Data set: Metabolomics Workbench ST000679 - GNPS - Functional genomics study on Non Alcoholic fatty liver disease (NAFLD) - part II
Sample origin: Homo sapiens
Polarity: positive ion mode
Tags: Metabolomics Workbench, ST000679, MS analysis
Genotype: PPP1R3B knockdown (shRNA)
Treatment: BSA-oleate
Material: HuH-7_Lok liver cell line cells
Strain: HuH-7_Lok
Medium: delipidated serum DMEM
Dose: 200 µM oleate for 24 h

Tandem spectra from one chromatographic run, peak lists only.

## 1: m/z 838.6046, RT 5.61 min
(184.0731,103) / (649.5232,44) / (780.5554,1000) / (838.6074,307)

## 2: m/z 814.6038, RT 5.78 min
(184.0742,117) / (673.5118,31) / (756.5547,1000) / (814.6093,304)

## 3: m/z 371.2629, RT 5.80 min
(118.9175,60) / (118.9275,12) / (129.0510,182) / (147.0688,40) / (162.9465,224) / (222.0215,66) /
(264.2565,144) / (264.2754,27) / (361.1167,21) / (362.2578,365) / (362.2820,74) / (371.2648,1000)

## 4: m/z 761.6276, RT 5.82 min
(184.0736,219) / (703.5779,1000) / (761.6233,209)

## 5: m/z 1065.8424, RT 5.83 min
(184.0723,101) / (542.4850,48) / (666.4788,179) / (703.5751,1000) / (704.5820,92) / (725.5545,779) /
(726.5629,32) / (1065.8500,515)

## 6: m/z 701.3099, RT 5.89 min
(184.0706,1000) / (264.2566,66) / (264.2715,99) / (265.2625,66) / (521.5153,418) / (539.5104,95) /
(539.5449,672) / (560.4580,385) / (560.4927,241) / (642.4444,52) / (683.5342,266)

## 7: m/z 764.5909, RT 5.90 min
(184.0733,153) / (579.5239,36) / (623.5037,133) / (706.5394,1000) / (764.5839,272)

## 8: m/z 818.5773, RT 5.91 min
(184.0733,139) / (339.2896,154) / (365.3047,167) / (629.5489,9) / (783.5508,17) / (801.5634,73) /
(818.5704,1000)

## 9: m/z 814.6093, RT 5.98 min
(184.0727,120) / (629.5393,140) / (756.5536,1000)

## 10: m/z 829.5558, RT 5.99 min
(184.0735,339) / (185.0739,19) / (646.4913,159) / (646.5227,33) / (732.5471,41) / (770.4853,109) /
(770.5919,12) / (771.5492,129) / (771.5801,225) / (771.6324,20) / (811.5909,24) / (811.6288,12) /
(811.6783,33) / (829.5533,1000)

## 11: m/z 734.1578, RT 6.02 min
(124.9997,43) / (184.0732,1000) / (185.0764,282) / (186.0773,74)

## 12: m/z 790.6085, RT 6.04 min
(184.0730,137) / (369.3527,33) / (732.5551,1000) / (790.6075,178)

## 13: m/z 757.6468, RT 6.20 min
(184.0728,1000) / (185.0764,40)

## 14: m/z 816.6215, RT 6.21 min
(184.0734,125) / (675.5274,50) / (758.5708,1000) / (816.6229,212)

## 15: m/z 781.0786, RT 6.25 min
(146.9804,180) / (184.0730,246) / (575.4975,178) / (575.5213,54) / (576.5156,75) / (591.5410,207) /
(592.5378,252) / (597.4851,1000) / (598.4893,667) / (721.4735,824) / (722.4801,729) / (758.5583,101) /
(759.5788,129) / (760.5773,152) / (763.5391,52) / (764.5659,50) / (781.0701,51)

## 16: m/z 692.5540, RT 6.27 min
(184.0729,226) / (549.4893,62) / (550.4923,87) / (551.4940,564) / (577.5206,72) / (692.5529,1000)

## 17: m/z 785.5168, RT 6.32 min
(124.9997,71) / (184.0732,1000) / (185.0756,427) / (783.0799,140)

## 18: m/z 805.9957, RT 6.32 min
(184.0725,323) / (185.0768,42) / (601.5180,37) / (622.4938,52) / (623.4748,61) / (623.5000,161) /
(649.5182,264) / (746.5584,38) / (747.4859,185) / (747.5747,1000) / (748.5647,61) / (748.5966,47) /
(784.6013,58) / (785.5805,68) / (785.6029,45) / (786.5747,58) / (803.9956,72)

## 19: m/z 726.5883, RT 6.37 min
(262.2535,229) / (264.2664,61) / (528.5113,116) / (546.5244,432) / (564.5350,74) / (585.4856,36) /
(601.5106,35) / (708.5728,1000) / (726.5861,469)

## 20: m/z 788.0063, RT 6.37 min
(125.0005,40) / (184.0725,1000) / (185.0759,350) / (186.0771,249) / (187.0804,44) / (603.5337,150)

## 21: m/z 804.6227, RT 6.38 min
(184.0728,163) / (649.5194,52) / (746.5691,1000)

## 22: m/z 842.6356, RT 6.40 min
(184.0728,108) / (784.5856,1000) / (842.6365,236)

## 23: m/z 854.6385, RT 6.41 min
(184.0737,105) / (626.5204,120) / (767.5457,135) / (796.5876,1000) / (854.6354,357)

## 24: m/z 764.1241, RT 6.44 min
(184.0725,72) / (579.5310,1000) / (601.5336,76) / (623.5054,665) / (625.5169,82)

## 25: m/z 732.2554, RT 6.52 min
(184.0737,1000) / (185.0763,127) / (714.6019,33)

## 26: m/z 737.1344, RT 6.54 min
(125.0006,36) / (184.0739,1000) / (185.0769,345) / (186.0781,190)

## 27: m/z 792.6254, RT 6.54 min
(184.0729,241) / (365.3043,35) / (607.5573,131) / (651.5338,1000) / (734.5690,554)

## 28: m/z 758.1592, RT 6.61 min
(184.0726,1000) / (185.0770,47) / (616.5317,31) / (617.5348,49)

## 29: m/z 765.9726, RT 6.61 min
(339.2886,40) / (625.5172,1000)

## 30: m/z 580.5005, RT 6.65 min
(217.1988,44) / (235.2048,42) / (281.2062,40) / (283.2283,330) / (309.2437,443) / (311.2597,831) /
(337.2713,188) / (339.2921,202) / (545.4614,964) / (563.4673,290) / (580.4973,1000)

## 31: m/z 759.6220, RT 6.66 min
(184.0739,1000)

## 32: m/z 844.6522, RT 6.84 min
(184.0732,105) / (786.6027,1000) / (844.6519,220)

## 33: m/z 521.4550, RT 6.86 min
(236.2370,70) / (237.2414,75) / (252.2671,66) / (253.2717,83) / (264.2701,876) / (265.2732,1000) /
(282.2800,128) / (283.2825,130) / (491.5074,53) / (503.5026,219)

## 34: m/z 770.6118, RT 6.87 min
(339.2914,69) / (340.2943,94) / (341.2973,58) / (627.5370,172) / (628.5406,270) / (629.5417,1000)

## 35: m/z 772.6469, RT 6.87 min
(184.0728,271) / (339.2914,32) / (340.2936,44) / (341.2978,54) / (603.5360,116) / (628.5368,55) /
(629.5419,472) / (630.5443,261) / (631.5487,1000)

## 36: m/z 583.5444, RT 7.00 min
(283.2272,137) / (284.2305,129) / (285.2410,30) / (311.2587,494) / (312.2624,551) / (339.2900,135) /
(340.2938,189) / (548.4759,1000) / (566.4873,128)

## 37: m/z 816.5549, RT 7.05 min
(184.0723,350) / (185.0751,153) / (186.0766,114) / (591.5253,46) / (592.5448,55) / (617.5640,47) /
(629.5367,48) / (630.5740,36) / (631.5676,1000) / (653.5491,100) / (653.5783,62) / (654.5995,32) /
(675.5355,316) / (693.5543,44) / (757.5169,40) / (757.5568,30) / (758.5699,45) / (758.6022,113) /
(773.5123,179) / (799.5913,36)

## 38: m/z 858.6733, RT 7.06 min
(184.0733,124) / (630.5557,62) / (675.5349,108) / (771.5729,70) / (799.5191,123) / (799.5571,31) /
(800.6185,1000)

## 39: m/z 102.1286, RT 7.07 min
(60.0475,909) / (60.0827,154) / (102.1294,1000)

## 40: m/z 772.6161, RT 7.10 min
(184.0733,84) / (629.5513,101) / (630.5540,163) / (631.5583,1000)

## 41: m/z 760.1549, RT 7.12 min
(184.0733,1000) / (185.0764,69) / (618.5541,95) / (619.5591,146)

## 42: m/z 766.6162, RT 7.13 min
(184.0731,88) / (185.0772,42) / (186.0769,41) / (339.2881,22) / (625.5184,321) / (766.6128,1000)

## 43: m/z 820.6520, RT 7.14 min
(393.3365,66) / (679.5665,1000) / (762.6023,105)

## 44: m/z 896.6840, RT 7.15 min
(184.0729,125) / (711.6102,43) / (755.6054,48) / (812.6086,87) / (813.6185,1000) / (838.6317,860) /
(896.6722,369)

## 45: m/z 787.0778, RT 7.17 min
(184.0730,1000) / (185.0767,135) / (768.6463,30)

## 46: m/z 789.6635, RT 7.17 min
(86.0979,43) / (125.0000,102) / (184.0730,1000) / (184.8569,54) / (184.9622,58) / (185.0752,387) /
(524.3699,41) / (525.3748,57) / (606.5567,34) / (787.1025,249)

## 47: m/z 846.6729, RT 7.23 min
(184.0726,100) / (705.5822,132) / (788.6162,1000) / (846.6630,262)

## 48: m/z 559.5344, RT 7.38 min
(285.2424,278) / (286.2461,278) / (313.2739,237) / (314.2773,374) / (524.4754,1000) / (542.4828,96)

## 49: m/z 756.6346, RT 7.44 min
(236.2372,242) / (264.2679,40) / (558.5624,125) / (576.5716,525) / (594.5795,64) / (615.5343,74) /
(738.6259,1000) / (756.6286,685)

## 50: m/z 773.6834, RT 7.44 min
(184.0726,207) / (631.5676,117) / (632.5699,1000)

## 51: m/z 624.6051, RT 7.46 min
(59.0618,144) / (286.2435,18) / (299.2578,29) / (311.2567,40) / (312.2629,60) / (313.2658,55) /
(324.2637,24) / (325.2555,159) / (326.2804,72) / (327.2791,71) / (337.2746,40) / (338.2787,52) /
(339.2882,63) / (340.2936,71) / (341.2977,34) / (351.2910,26) / (352.2903,49) / (353.2678,593) /
(381.3027,79) / (519.4392,20) / (547.4744,197) / (548.5445,19) / (588.5062,28) / (589.5090,465) /
(606.5792,43) / (607.5154,101) / (607.5447,43) / (624.5989,1000)
